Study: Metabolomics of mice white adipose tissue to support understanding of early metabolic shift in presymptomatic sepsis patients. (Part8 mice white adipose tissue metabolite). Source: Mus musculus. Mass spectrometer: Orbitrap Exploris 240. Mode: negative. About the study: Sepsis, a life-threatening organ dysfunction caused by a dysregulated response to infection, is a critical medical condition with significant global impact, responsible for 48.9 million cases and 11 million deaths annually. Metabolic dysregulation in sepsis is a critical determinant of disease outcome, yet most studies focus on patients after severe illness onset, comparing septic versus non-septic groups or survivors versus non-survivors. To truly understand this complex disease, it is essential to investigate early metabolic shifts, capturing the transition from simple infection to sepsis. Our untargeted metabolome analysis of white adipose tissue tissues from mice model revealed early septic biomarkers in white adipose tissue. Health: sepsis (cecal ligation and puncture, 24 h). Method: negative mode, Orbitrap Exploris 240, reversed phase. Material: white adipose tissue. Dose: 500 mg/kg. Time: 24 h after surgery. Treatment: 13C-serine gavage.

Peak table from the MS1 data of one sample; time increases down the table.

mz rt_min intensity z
394.818 9.21 3.3e4 -
406.122 9.22 5.2e4 -
407.879 9.22 3.7e4 -
166.994 9.22 3.1e4 -
416.150 9.23 3.9e4 -
121.923 9.23 3.4e4 -
538.800 9.24 4.0e4 -
158.939 9.24 3.9e4 -
402.867 9.25 5.2e4 -
384.874 9.25 4.4e4 -
461.178 9.25 4.2e4 -
141.936 9.25 3.5e4 -
476.088 9.25 3.5e4 -
490.132 9.25 3.5e4 -
404.954 9.25 3.2e4 -
288.937 9.25 3.1e4 -
606.734 9.25 3.1e4 -
709.991 9.26 2.0e5 1
421.079 9.26 1.9e5 -
373.204 9.26 1.5e5 -
418.130 9.26 1.2e5 -
699.962 9.26 1.1e5 -
480.103 9.26 1.1e5 -
510.133 9.26 9.9e4 -
564.060 9.26 8.7e4 -
431.107 9.26 8.7e4 -
423.075 9.26 7.6e4 -
520.161 9.26 7.6e4 -
701.959 9.26 6.4e4 -
470.074 9.26 5.7e4 -
402.066 9.26 5.5e4 -
486.117 9.26 4.1e4 -
436.046 9.26 4.0e4 -
187.098 9.26 3.5e4 -
102.934 9.27 8.0e4 -
447.092 9.27 5.4e4 -
191.932 9.27 5.2e4 -
707.995 9.27 4.7e4 -
414.851 9.27 4.5e4 -
389.176 9.27 4.4e4 -
500.104 9.27 3.0e4 -
104.929 9.28 3.8e4 -
365.884 9.28 3.1e4 -
212.921 9.30 4.1e4 -
417.850 9.30 3.8e4 -
483.792 9.30 3.6e4 -
582.881 9.30 3.1e4 -
162.934 9.30 3.1e4 -
250.145 9.31 8.6e4 -
184.890 9.31 3.8e4 -
171.886 9.31 3.6e4 -
756.741 9.31 3.4e4 -
371.291 9.32 6.2e4 -
237.873 9.32 4.4e4 -
251.938 9.32 4.0e4 -
117.000 9.32 3.6e4 -
248.922 9.32 3.5e4 -
119.033 9.34 3.7e4 -
616.768 9.34 3.3e4 -
494.816 9.34 3.2e4 -
748.724 9.34 3.1e4 -
133.907 9.35 1.6e5 -
260.917 9.35 5.1e4 -
654.806 9.35 4.6e4 -
403.849 9.35 3.9e4 -
305.910 9.35 3.8e4 -
184.856 9.35 3.8e4 -
410.812 9.35 3.6e4 -
241.914 9.35 3.5e4 -
171.947 9.35 3.5e4 -
325.907 9.35 3.5e4 -
283.856 9.35 3.3e4 -
860.677 9.35 3.2e4 -
406.862 9.35 3.1e4 -
574.226 9.36 4.3e4 -
490.200 9.36 3.7e4 -
274.960 9.37 3.8e4 -
186.934 9.37 3.4e4 -
203.074 9.37 3.2e4 -
538.801 9.37 3.2e4 -
333.865 9.37 3.1e4 -
302.874 9.38 3.3e4 -
102.933 9.39 8.0e4 -
278.890 9.39 4.8e4 -
525.188 9.39 4.4e4 -
517.779 9.39 4.1e4 -
318.872 9.39 3.1e4 -
568.268 9.41 7.2e4 -
528.186 9.41 3.9e4 -
456.302 9.41 3.7e4 -
343.893 9.41 3.4e4 -
235.934 9.41 3.2e4 -
530.188 9.41 3.2e4 -
290.890 9.41 3.1e4 -
531.187 9.42 7.2e4 -
541.149 9.42 3.7e4 -
638.125 9.42 3.6e4 -
100.905 9.42 3.4e4 -
563.200 9.42 3.1e4 -
505.173 9.43 1.9e5 1
361.167 9.43 1.0e5 -
378.157 9.43 8.4e4 -
545.272 9.43 7.9e4 -
570.211 9.43 6.8e4 -
429.154 9.43 6.0e4 -
473.270 9.43 5.6e4 -
529.186 9.43 4.9e4 -
556.817 9.43 4.4e4 -
384.874 9.43 4.1e4 -
189.940 9.43 3.6e4 -
515.202 9.44 1.4e5 1
457.298 9.44 1.0e5 1
544.269 9.44 7.0e4 -
520.268 9.44 6.7e4 -
648.154 9.44 6.3e4 -
520.140 9.44 6.1e4 -
455.187 9.44 4.1e4 -
480.171 9.44 3.9e4 -
100.953 9.44 3.9e4 -
166.994 9.44 3.8e4 -
321.872 9.44 3.2e4 -
519.214 9.44 3.1e4 -
577.174 9.44 3.1e4 -
794.085 9.45 1.6e5 1
461.160 9.45 1.2e5 -
471.115 9.45 1.2e5 -
784.056 9.45 1.1e5 1
564.198 9.45 1.1e5 1
518.144 9.45 9.3e4 -
554.168 9.45 8.2e4 1
607.090 9.45 8.0e4 -
486.161 9.45 7.3e4 -
560.182 9.45 5.2e4 -
738.767 9.45 4.8e4 -
529.147 9.45 4.7e4 -
617.045 9.45 4.2e4 -
407.879 9.45 3.9e4 -
515.301 9.45 3.7e4 -
221.843 9.45 3.5e4 -
502.134 9.45 3.4e4 -
444.878 9.45 3.4e4 -
223.951 9.45 3.3e4 -
539.103 9.46 1.1e5 -
410.162 9.46 1.0e5 -
417.849 9.46 4.7e4 -
192.890 9.46 3.1e4 -
204.897 9.46 3.0e4 -
463.890 9.47 4.5e4 -
675.078 9.48 6.4e4 -
536.204 9.48 3.9e4 -
518.831 9.48 3.4e4 -
127.942 9.48 3.3e4 -
573.332 9.49 1.9e5 1
219.951 9.49 9.7e4 -
102.934 9.49 9.6e4 -
147.942 9.49 4.2e4 -
126.874 9.51 4.3e4 -
121.904 9.51 4.0e4 -
131.944 9.51 3.1e4 -
464.163 9.51 3.0e4 -
538.826 9.53 3.9e4 -
214.926 9.53 3.2e4 -
141.936 9.54 3.8e4 -
452.923 9.54 3.5e4 -
290.890 9.54 3.5e4 -
617.358 9.55 1.1e5 1
591.987 9.55 6.7e4 -
260.902 9.55 3.1e4 -
223.901 9.56 1.1e5 -
165.844 9.56 4.6e4 -
266.896 9.56 3.8e4 -
187.097 9.56 3.4e4 -
515.823 9.56 3.2e4 -
666.060 9.57 5.7e4 -
556.720 9.57 4.7e4 -
404.954 9.57 3.5e4 -
661.385 9.58 8.2e4 -
164.836 9.58 6.2e4 -
204.897 9.58 4.7e4 -
756.740 9.58 4.1e4 -
117.000 9.58 3.6e4 -
348.839 9.58 3.5e4 -
126.905 9.58 3.3e4 -
165.894 9.58 3.0e4 -
403.849 9.59 3.6e4 -
522.777 9.59 3.3e4 -
119.033 9.59 3.0e4 -
355.849 9.60 3.6e4 -
480.811 9.60 3.3e4 -
705.411 9.61 5.0e4 -
464.803 9.61 4.7e4 -
159.887 9.61 3.6e4 -
678.796 9.61 3.5e4 -
89.941 9.61 3.3e4 -
102.934 9.62 7.9e4 -
617.768 9.63 3.7e4 -
214.880 9.63 3.6e4 -
166.994 9.63 3.2e4 -
679.705 9.63 3.2e4 -
256.955 9.63 3.1e4 -
